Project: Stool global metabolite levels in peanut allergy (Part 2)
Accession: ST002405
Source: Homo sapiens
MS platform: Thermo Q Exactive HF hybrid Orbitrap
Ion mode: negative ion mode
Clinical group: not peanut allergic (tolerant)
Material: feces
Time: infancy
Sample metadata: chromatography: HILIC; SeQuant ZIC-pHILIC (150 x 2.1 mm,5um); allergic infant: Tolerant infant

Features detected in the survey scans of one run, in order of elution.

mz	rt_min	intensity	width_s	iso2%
173.045	9.46	4.9e4	16	-
330.131	9.46	4.2e4	15	-
220.028	9.48	1.7e5	14	-
301.104	9.48	7.9e4	15	-
330.047	9.48	5.9e4	32	-
143.034	9.48	5.8e4	22	-
346.162	9.48	4.2e4	21	-
202.083	9.48	4.1e4	25	-
187.108	9.51	1.8e5	15	-
203.092	9.51	1.2e5	11	-
146.045	9.51	8.4e4	14	-
179.099	9.51	6.5e4	17	-
147.029	9.51	5.0e4	16	-
431.141	9.51	4.8e4	23	-
215.023	9.53	1.1e5	15	-
146.045	9.53	7.5e4	10	-
131.034	9.53	6.1e4	12	-
246.109	9.53	4.7e4	31	-
185.012	9.55	1.2e5	13	-
248.077	9.55	1.0e5	19	-
160.061	9.55	9.9e4	13	-
316.115	9.55	8.2e4	14	-
250.093	9.55	8.2e4	22	-
202.048	9.55	7.9e4	17	-
314.073	9.55	6.0e4	28	-
285.109	9.55	5.3e4	12	-
216.033	9.55	5.1e4	16	-
189.090	9.55	4.0e4	14	-
142.050	9.55	3.8e4	16	-
300.120	9.57	1.2e5	14	-
216.124	9.57	1.1e5	12	-
225.088	9.57	6.7e4	9	-
243.124	9.57	6.2e4	14	-
91.039	9.57	5.2e4	28	-
143.034	9.57	5.0e4	17	-
150.048	9.59	3.9e4	8	-
143.046	9.61	7.4e4	19	-
222.070	9.61	3.9e4	19	-
205.083	9.64	2.1e5	22	-
250.039	9.64	7.7e4	17	-
273.062	9.64	7.4e4	17	-
308.099	9.64	5.8e4	17	-
96.976	9.64	4.1e4	21	-
130.087	9.66	1.7e5	87	-
122.024	9.66	1.1e5	18	-
154.014	9.66	1.1e5	22	-
293.088	9.66	1.0e5	46	-
242.115	9.66	6.2e4	19	-
253.093	9.66	5.8e4	41	-
229.046	9.66	5.0e4	16	-
217.108	9.66	4.8e4	14	-
267.091	9.66	4.2e4	11	-
248.060	9.66	4.2e4	18	-
242.067	9.66	3.9e4	5	-
115.039	9.66	3.8e4	26	-
162.040	9.68	5.3e4	21	-
278.124	9.68	5.2e4	13	-
258.062	9.70	6.6e4	13	-
123.901	9.70	4.1e4	17	-
86.036	9.73	1.3e5	12	-
254.078	9.73	1.1e5	13	-
250.075	9.75	1.2e5	13	-
577.236	9.75	1.0e5	18	-
185.056	9.75	9.4e4	16	-
212.056	9.75	9.3e4	15	-
288.114	9.75	6.9e4	18	-
237.049	9.75	4.3e4	15	-
286.189	9.75	4.2e4	23	-
254.067	9.75	4.1e4	34	-
129.055	9.77	5.1e4	17	-
167.021	9.77	5.0e4	12	-
283.078	9.79	2.3e5	18	-
133.014	9.79	2.0e5	29	-
196.072	9.79	1.8e5	15	-
387.141	9.79	1.1e5	17	-
243.098	9.79	1.0e5	19	-
236.077	9.79	9.2e4	21	-
412.220	9.79	9.0e4	18	-
197.057	9.79	6.3e4	11	-
264.060	9.79	6.2e4	15	-
238.072	9.79	6.1e4	22	-
316.151	9.79	5.7e4	26	-
299.088	9.79	5.0e4	17	-
88.039	9.79	4.7e4	14	-
302.136	9.79	4.6e4	38	-
258.182	9.79	4.0e4	24	-
245.066	9.79	3.7e4	23	-
382.081	9.81	1.8e5	17	-
315.204	9.81	8.7e4	23	-
95.979	9.81	7.5e4	81	-
119.034	9.81	6.1e4	36	-
276.139	9.81	5.1e4	14	-
277.056	9.81	4.1e4	38	-
206.067	9.81	4.1e4	19	-
287.034	9.81	3.9e4	17	-
147.029	9.81	3.7e4	15	-
355.099	9.84	4.8e4	11	-
101.023	9.86	1.1e5	38	-
144.030	9.86	1.1e5	27	-
232.082	9.86	8.0e4	43	-
135.044	9.86	4.7e4	22	-
513.193	9.86	4.1e4	10	-
94.997	9.86	4.0e4	32	-
291.066	9.89	1.5e5	14	-
247.046	9.89	1.3e5	12	-
274.093	9.89	1.3e5	17	-
250.096	9.89	1.2e5	17	-
501.199	9.89	1.0e5	18	-
213.088	9.89	7.7e4	12	-
158.045	9.89	7.5e4	15	-
285.073	9.89	6.3e4	21	-
221.045	9.89	6.0e4	14	-
412.146	9.89	5.9e4	13	-
327.130	9.89	5.1e4	24	-
386.130	9.89	5.0e4	11	-
131.034	9.89	4.7e4	18	-
276.109	9.89	4.4e4	21	-
387.225	9.89	3.9e4	21	-
288.120	9.89	3.8e4	21	-
228.062	9.91	1.8e5	18	-
127.076	9.91	4.9e4	21	-
115.039	9.91	3.9e4	15	-
166.043	9.94	9.1e4	9	-
142.050	9.94	6.3e4	25	-
245.043	9.94	5.7e4	14	-
147.029	9.94	4.5e4	8	-
289.104	9.97	1.5e5	17	-
114.055	9.97	1.4e5	13	-
258.025	9.97	8.3e4	17	-
203.092	9.97	5.6e4	15	-
193.071	9.97	5.5e4	18	-
319.114	9.97	4.4e4	24	-
99.044	9.97	4.3e4	13	-
103.998	9.97	4.2e4	34	-
169.011	9.97	4.1e4	15	-
291.072	9.97	3.7e4	48	-
202.035	9.99	2.2e5	20	6
183.077	9.99	1.7e5	11	-
224.056	9.99	1.2e5	14	-
229.130	9.99	1.1e5	17	-
158.118	9.99	6.5e4	15	-
188.056	9.99	5.1e4	11	-
102.055	9.99	5.0e4	14	-
337.078	9.99	4.3e4	23	-
365.120	9.99	4.1e4	20	-
85.028	10.03	1.8e5	14	-
201.040	10.03	7.7e4	16	-
123.901	10.03	7.5e4	20	-
111.019	10.03	6.1e4	10	-
277.086	10.03	6.0e4	17	-
261.055	10.03	6.0e4	16	-
164.038	10.03	5.2e4	11	-
128.071	10.03	4.0e4	14	-
188.092	10.05	1.2e5	14	-
143.046	10.05	1.1e5	19	-
145.061	10.05	9.2e4	17	-
243.062	10.05	6.9e4	20	-
267.072	10.05	6.6e4	59	-
297.082	10.05	5.8e4	23	-
151.040	10.05	5.0e4	24	-
176.056	10.05	4.8e4	14	-
127.076	10.05	4.6e4	22	-
338.055	10.05	4.3e4	29	-
93.000	10.05	3.8e4	28	-
228.051	10.07	1.1e5	12	-
202.083	10.07	9.8e4	14	-
194.043	10.07	5.9e4	12	-
171.066	10.07	3.8e4	33	-
117.018	10.07	3.7e4	15	-
138.019	10.10	1.1e5	5	-
256.059	10.10	6.9e4	14	-
188.104	10.10	5.7e4	13	-
190.050	10.10	4.2e4	16	-
382.135	10.10	4.1e4	30	-
206.049	10.10	4.0e4	17	-
96.977	10.10	3.9e4	10	-
165.001	10.12	7.4e4	12	-
272.173	10.12	6.5e4	16	-
288.072	10.12	5.3e4	17	-
94.963	10.12	4.4e4	27	-
135.044	10.15	8.0e4	22	-
113.024	10.15	4.3e4	21	-
80.916	10.17	8.0e4	13	-
271.093	10.17	7.4e4	26	-
142.917	10.17	5.8e4	13	-
140.918	10.17	5.5e4	19	-
117.018	10.17	4.0e4	23	-
90.027	10.17	4.0e4	44	-
233.060	10.17	3.7e4	12	-
212.056	10.20	1.7e5	15	-
262.093	10.20	1.7e5	20	-
189.040	10.20	1.7e5	17	-
248.033	10.20	1.0e5	12	-
96.986	10.20	9.0e4	5	-
426.126	10.20	7.4e4	17	-
331.115	10.20	7.3e4	25	-
272.078	10.20	5.1e4	21	-
339.074	10.20	4.5e4	12	-
216.108	10.20	4.1e4	25	-
307.067	10.22	1.8e5	22	-
